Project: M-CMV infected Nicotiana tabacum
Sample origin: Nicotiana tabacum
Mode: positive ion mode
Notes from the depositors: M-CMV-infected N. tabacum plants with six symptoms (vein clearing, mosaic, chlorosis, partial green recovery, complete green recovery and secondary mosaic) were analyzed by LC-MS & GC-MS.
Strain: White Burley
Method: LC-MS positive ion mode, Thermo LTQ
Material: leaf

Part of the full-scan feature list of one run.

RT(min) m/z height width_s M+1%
1.13 114.1 4.1e4 2 -
1.13 160.0 1.4e4 3 -
1.14 215.2 3.6e4 2 -
1.14 220.2 2.0e4 2 -
1.14 214.2 1.2e4 2 -
1.14 216.1 1.1e4 2 -
1.14 230.2 1.0e4 3 -
1.14 201.1 9.5e3 6 -
1.15 229.2 3.0e4 2 -
1.15 152.2 3.7e4 3 -
1.15 286.1 2.8e4 3 -
1.15 231.2 2.5e4 2 25
1.15 624.2 2.4e4 1 -
1.15 341.2 1.9e4 3 -
1.15 190.1 1.8e4 4 -
1.15 206.1 1.6e4 3 -
1.15 344.2 1.3e4 2 -
1.15 219.2 1.0e4 5 -
1.15 515.5 9.9e3 2 -
1.16 308.1 3.6e4 2 -
1.16 314.1 3.0e4 4 -
1.17 195.2 3.8e4 2 -
1.17 638.2 2.8e4 2 18
1.17 589.0 2.7e4 1 31
1.17 236.0 2.2e4 6 -
1.17 323.7 4.1e4 5 -
1.17 363.0 2.1e4 5 -
1.17 174.1 1.4e4 3 -
1.18 196.0 1.6e4 5 -
1.20 235.5 2.9e4 4 -
1.20 247.1 1.2e4 7 -
1.22 360.5 2.8e4 3 -
1.22 354.8 2.1e4 2 -
1.22 401.1 2.0e4 6 37
1.22 440.2 2.2e4 9 -
1.22 874.8 1.1e4 3 -
1.22 615.1 9.1e3 4 -
1.23 80.2 1.6e4 6 -
1.23 110.3 1.5e4 3 -
1.23 535.8 1.2e4 7 -
1.25 224.2 2.7e4 8 -
1.25 441.0 3.5e4 9 30
1.25 160.2 2.4e4 3 -
1.25 190.2 2.1e4 4 -
1.25 110.9 2.1e4 8 -
1.25 138.1 1.9e4 3 -
1.25 436.1 1.4e4 4 -
1.26 352.3 2.5e4 2 34
1.26 522.2 2.0e4 3 20
1.26 258.3 1.4e4 2 -
1.26 238.9 1.3e4 6 -
1.27 224.9 2.7e4 2 -
1.27 363.9 2.3e4 2 -
1.27 292.2 2.0e4 2 -
1.27 175.2 1.2e4 6 -
1.27 664.2 1.0e4 1 -
1.27 316.1 5.5e4 3 22
1.27 401.7 3.4e4 5 12
1.27 406.9 2.8e4 4 23
1.27 214.2 1.8e4 2 -
1.27 237.1 1.4e4 2 -
1.28 321.3 1.4e4 4 -
1.28 346.3 1.2e4 2 -
1.28 240.2 1.0e4 5 -
1.29 324.0 4.5e4 4 26
1.29 200.1 3.0e4 2 -
1.29 344.2 2.1e4 2 23
1.29 227.1 1.7e4 3 -
1.29 201.1 1.4e4 16 -
1.29 230.2 1.3e4 2 -
1.30 341.2 1.2e4 2 -
1.30 457.0 1.1e4 3 -
1.31 245.1 2.9e4 2 -
1.31 158.2 1.2e4 18 -
1.31 340.2 9.5e3 4 -
1.31 366.1 3.2e4 2 24
1.31 322.1 2.8e4 2 -
1.31 320.8 2.8e4 3 -
1.31 383.9 1.2e4 2 -
1.31 365.5 1.1e4 2 -
1.32 107.1 2.1e4 3 -
1.32 321.7 2.0e4 2 -
1.32 234.1 1.9e4 4 -
1.32 290.0 1.4e4 2 -
1.32 288.1 2.3e4 2 -
1.32 148.1 2.2e4 11 -
1.32 221.2 1.9e4 2 -
1.32 146.2 1.5e4 15 -
1.32 306.2 1.3e4 2 -
1.32 515.5 1.3e4 2 32
1.32 289.1 1.2e4 2 -
1.32 219.2 1.1e4 2 -
1.32 298.2 1.0e4 2 -
1.33 147.0 5.5e4 2 -
1.33 214.2 2.5e4 2 -
1.33 274.2 2.5e4 3 30
1.33 241.2 2.3e4 11 -
1.33 413.4 2.2e4 2 18
1.33 259.2 1.3e4 2 -
1.33 94.0 1.2e4 2 -
1.33 294.1 1.0e4 2 -
1.33 305.2 9.1e3 6 -
1.34 341.0 2.9e4 2 36
1.34 325.1 1.6e4 2 -
1.34 346.3 1.1e4 3 -
1.34 461.3 3.0e4 2 -
1.34 249.1 1.5e4 5 -
1.34 312.3 1.1e4 2 -
1.35 121.1 2.2e4 2 -
1.35 270.1 2.0e4 3 -
1.35 477.3 1.9e4 2 -
1.35 417.0 1.4e4 2 -
1.35 800.8 1.3e4 2 47
1.35 269.3 1.3e4 3 -
1.35 616.2 1.2e4 2 28
1.35 470.1 9.6e3 2 -
1.36 160.4 2.4e4 3 -
1.36 208.2 2.3e4 3 -
1.36 318.1 2.2e4 2 -
1.36 464.1 1.9e4 2 42
1.36 232.2 1.6e4 2 -
1.36 424.2 9.2e3 3 -
1.37 366.3 3.4e4 2 -
1.37 189.1 2.5e4 2 -
1.37 209.3 1.4e4 5 -
1.37 357.3 1.4e4 2 -
1.37 363.0 1.2e4 2 -
1.37 374.1 1.2e4 2 -
1.37 317.1 9.3e3 2 -
1.37 612.3 9.3e3 2 -
1.37 238.2 2.0e4 2 -
1.37 142.1 2.0e4 2 -
1.37 343.2 9.3e3 3 -
1.38 190.1 4.3e4 2 -
1.38 430.0 2.2e4 3 37
1.38 375.3 2.0e4 3 -
1.38 429.1 2.0e4 2 -
1.38 178.3 1.4e4 4 -
1.38 252.2 1.1e4 6 -
1.39 490.0 5.2e4 2 24
1.39 267.2 5.1e4 2 -
1.39 488.2 5.0e4 3 -
1.39 262.0 3.0e4 2 -
1.39 206.1 3.0e4 2 -
1.39 113.0 2.7e4 2 -
1.39 542.2 2.7e4 2 -
1.39 177.2 1.9e4 3 -
1.39 174.1 1.6e4 5 -
1.39 578.1 1.4e4 2 30
1.39 599.5 1.3e4 4 28
1.39 511.1 1.3e4 2 23
1.39 453.9 1.2e4 3 -
1.39 613.4 1.1e4 3 34
1.39 376.2 1.0e4 4 -
1.39 785.8 1.0e4 3 -
1.39 307.2 2.3e4 3 -
1.39 325.0 1.3e4 5 -
1.39 237.1 9.6e3 3 -
1.40 441.0 3.8e4 2 31
1.40 260.2 3.1e4 3 -
1.40 156.1 1.8e4 2 -
1.40 323.2 1.2e4 4 -
1.41 248.1 1.5e4 3 -
1.41 229.2 1.3e4 14 -
1.41 261.2 3.6e4 3 -
1.42 119.0 4.4e4 2 -
1.42 141.1 1.8e4 2 -
1.42 219.1 1.7e4 3 -
1.43 192.1 3.2e4 3 -
1.43 395.9 1.6e4 4 32
1.43 85.0 1.5e4 9 -
1.43 95.2 1.4e4 6 -
1.43 268.1 1.2e4 4 -
1.43 684.1 1.1e4 3 49
1.43 235.1 1.0e4 8 -
1.43 353.2 9.1e3 3 -
1.44 221.2 1.2e4 3 -
1.44 160.2 1.1e4 8 -
1.44 242.2 1.1e4 8 -
1.44 364.2 9.6e3 3 -
1.45 95.9 5.2e4 7 -
1.45 236.1 3.1e4 3 -
1.45 226.1 3.0e4 3 -
1.45 300.0 2.0e4 3 -
1.45 296.1 1.3e4 3 -
1.45 286.3 2.8e4 2 -
1.45 291.2 2.5e4 2 25
1.45 305.2 1.6e4 8 -
1.45 253.1 1.3e4 3 -
1.45 233.2 1.0e4 7 -
1.45 290.2 9.6e3 3 -
1.46 319.1 2.6e4 2 27
1.46 228.2 2.4e4 2 -
1.46 303.5 1.6e4 4 -
1.46 318.4 1.1e4 4 -
1.46 400.0 9.1e3 3 37
1.47 410.1 3.4e4 2 30
1.47 263.0 1.9e4 2 -
1.47 322.2 1.6e4 2 -
1.47 298.2 9.4e3 4 -
1.47 306.4 1.5e4 2 -
1.47 324.0 1.2e4 6 -
1.47 435.3 1.2e4 2 -
1.48 304.1 4.9e4 15 -
1.48 254.1 1.2e4 2 -
1.49 95.5 2.0e4 3 -
1.49 197.1 2.0e4 9 -
1.49 131.1 1.4e4 2 -
1.49 475.5 1.1e4 2 42
1.49 284.1 1.8e4 1 -
1.50 289.2 1.1e4 4 -
1.51 267.2 2.2e4 4 -
1.51 327.1 1.8e4 3 -
1.51 333.3 1.4e4 2 -
1.51 445.1 1.3e4 4 -
1.51 431.2 1.1e4 3 -
1.51 421.3 9.7e3 2 -
1.51 89.1 5.3e4 2 -
1.51 590.0 5.0e4 2 45
1.51 252.2 2.6e4 2 -
1.51 356.3 1.6e4 2 -
1.51 314.7 1.0e4 2 -
1.51 514.2 1.0e4 2 -
1.52 265.4 4.1e4 3 -
1.52 157.1 4.1e4 3 -
1.52 368.2 1.4e4 3 38
1.52 501.7 1.2e4 3 -
1.52 373.0 9.1e3 2 -
1.52 454.4 9.1e3 2 -
1.53 346.3 5.1e4 2 -
1.53 479.6 2.8e4 2 -
1.53 367.1 1.8e4 3 -
1.53 263.1 1.7e4 3 -
1.53 475.4 1.4e4 2 -
1.53 474.4 1.3e4 3 -
1.53 422.1 1.3e4 3 36
1.53 86.1 1.1e4 7 -
1.53 587.1 1.1e4 2 42
1.53 409.9 1.1e4 2 -
1.53 525.1 9.3e3 3 55
1.53 337.3 3.6e4 1 24
1.53 345.6 1.6e4 3 -
1.53 275.2 1.5e4 2 -
1.53 370.2 1.4e4 3 -
1.53 387.2 1.4e4 1 -
1.54 300.3 2.0e4 5 -
1.54 241.2 1.4e4 6 -
1.55 229.2 2.3e4 1 -
1.55 462.1 1.0e4 4 38
1.56 450.9 2.4e4 2 -
1.56 403.9 2.2e4 3 -
1.56 567.1 1.9e4 2 -
1.56 306.2 1.8e4 2 -
1.56 224.1 1.6e4 8 -
1.56 236.1 1.5e4 4 -
1.56 446.1 1.2e4 2 -
1.56 680.2 4.1e4 2 20
1.56 375.2 4.0e4 2 21
1.56 314.2 1.4e4 2 -
1.57 302.2 9.8e3 2 -
1.58 324.0 1.2e4 9 -
1.58 319.2 1.2e4 2 -
1.58 261.2 1.1e4 2 -
1.59 259.2 1.0e4 2 -
1.59 152.1 3.1e4 7 -
1.59 122.1 1.9e4 3 -
1.59 189.1 1.9e4 2 -
1.59 294.2 1.5e4 3 -
1.59 239.2 1.0e4 2 -
1.60 257.2 1.6e4 2 -
1.62 328.1 3.3e4 2 29
1.62 240.2 2.3e4 2 -
1.62 268.1 1.5e4 2 -
1.62 333.3 1.4e4 3 -
1.62 203.2 3.7e4 3 -
1.62 242.1 1.4e4 4 -
1.64 226.1 1.3e4 4 -
1.64 310.1 1.2e4 5 -
1.65 230.2 4.4e4 2 15
1.65 271.2 1.3e4 4 -
1.66 191.1 2.7e4 2 -
1.67 371.3 2.4e4 2 29
1.67 261.2 1.7e4 2 -
1.67 253.2 1.4e4 2 -
1.67 366.1 4.9e4 4 28
1.67 340.2 3.7e4 2 22
1.68 211.0 3.8e4 2 -
1.68 320.2 3.1e4 2 33
1.68 213.0 2.1e4 2 -
1.68 214.0 1.2e4 2 -
1.68 275.3 1.1e4 2 -
1.68 250.2 1.1e4 10 -
1.69 100.0 4.9e4 2 -
1.69 328.2 4.3e4 2 -
1.69 160.2 1.6e4 21 -
1.70 307.1 2.0e4 2 -
1.70 333.3 1.0e4 2 -
1.70 326.2 1.7e4 2 -
1.70 284.1 1.4e4 2 -
1.72 316.2 9.3e3 2 -
1.73 538.3 2.3e4 2 27
1.73 320.1 2.0e4 2 -
1.73 363.3 2.0e4 2 36
1.73 325.2 1.2e4 2 -
1.74 243.3 3.0e4 2 -
1.74 485.6 1.3e4 2 33
1.75 95.6 5.1e4 9 -
1.75 383.3 1.4e4 2 21
1.76 103.1 1.4e4 12 -
1.76 209.2 5.6e4 3 -
1.76 287.2 4.4e4 4 -
1.76 188.1 1.9e4 3 -
1.76 453.3 1.1e4 3 -
1.76 352.1 1.1e4 3 -
1.76 447.3 1.0e4 2 -
1.76 679.3 9.7e3 3 -
1.77 275.2 4.1e4 2 24
1.77 262.1 3.2e4 2 -
1.77 206.1 2.4e4 6 -
1.77 361.3 1.1e4 3 -
1.77 308.2 1.1e4 3 -
1.78 114.0 2.1e4 3 -
1.78 298.1 1.8e4 3 -
1.78 179.2 1.6e4 4 -
1.78 128.1 1.4e4 3 -
1.78 306.2 1.0e4 2 -
1.78 310.1 9.3e3 10 -
1.78 162.2 2.0e4 9 -
1.78 281.2 1.9e4 5 -
1.78 789.6 1.1e4 5 -
1.78 403.5 9.7e3 2 -
1.79 236.3 2.7e4 2 -
1.79 237.0 2.4e4 3 -
1.79 318.1 2.2e4 3 -
1.79 303.5 1.7e4 4 -
1.81 242.1 4.3e4 3 -
1.81 461.0 3.3e4 2 38
1.81 190.1 2.1e4 3 -
1.81 319.0 1.6e4 2 -
1.81 307.3 9.5e3 4 -
1.81 324.1 9.5e3 9 -
1.82 335.3 1.7e4 2 -
1.82 208.1 1.1e4 10 -
1.82 296.0 9.6e3 12 -
1.83 286.1 3.8e4 2 -
1.83 144.1 1.7e4 5 -
1.84 627.6 2.4e4 2 32
1.84 464.1 1.2e4 3 -
1.84 374.2 3.1e4 2 27
1.84 201.0 2.3e4 12 -
1.84 219.2 2.0e4 2 -
1.86 224.1 1.3e4 11 -
1.87 282.3 3.0e4 2 -
1.87 364.1 1.1e4 3 -
1.87 260.1 9.7e3 2 -
1.87 485.6 4.4e4 2 -
1.87 298.2 2.4e4 2 -
1.87 305.1 2.2e4 12 -
1.87 481.4 1.3e4 2 31
1.87 393.2 1.0e4 2 -
1.88 303.4 3.9e4 2 -
1.88 454.2 1.7e4 2 40
1.88 521.2 1.6e4 2 42
1.88 382.3 1.1e4 2 -
1.88 743.0 1.0e4 2 -
1.88 257.2 9.4e3 5 -
1.89 452.1 5.5e4 2 39
1.89 195.2 5.1e4 2 -
1.89 457.4 3.2e4 2 18
1.89 246.2 3.1e4 2 -
1.89 744.3 3.0e4 1 44
1.89 451.2 2.9e4 2 -
1.89 449.7 2.1e4 2 -
1.89 446.2 1.6e4 2 -
1.89 342.1 1.6e4 2 -
1.89 573.2 1.5e4 3 -
1.89 741.1 1.5e4 3 -
1.89 313.2 1.5e4 2 -
1.89 258.1 1.3e4 4 -
1.89 564.2 1.2e4 2 -
1.89 289.2 1.1e4 3 -
1.89 370.3 1.1e4 2 -
1.89 608.1 1.1e4 2 -
1.89 740.2 1.1e4 2 -
1.89 464.3 9.9e3 2 -
1.89 440.2 9.1e3 2 -
1.89 194.2 2.8e4 11 -
1.89 450.5 2.1e4 2 -
1.89 245.0 1.5e4 3 -
1.89 193.2 1.4e4 6 -
1.89 400.4 1.4e4 2 -
1.89 433.2 1.1e4 2 -
1.89 365.0 1.0e4 3 -
1.90 339.1 3.4e4 2 24
1.90 170.2 2.6e4 3 -
1.90 338.1 2.5e4 2 -
1.90 262.2 2.1e4 2 -
1.90 336.2 1.6e4 3 -
1.91 330.4 3.0e4 3 -
1.91 247.2 2.4e4 3 -
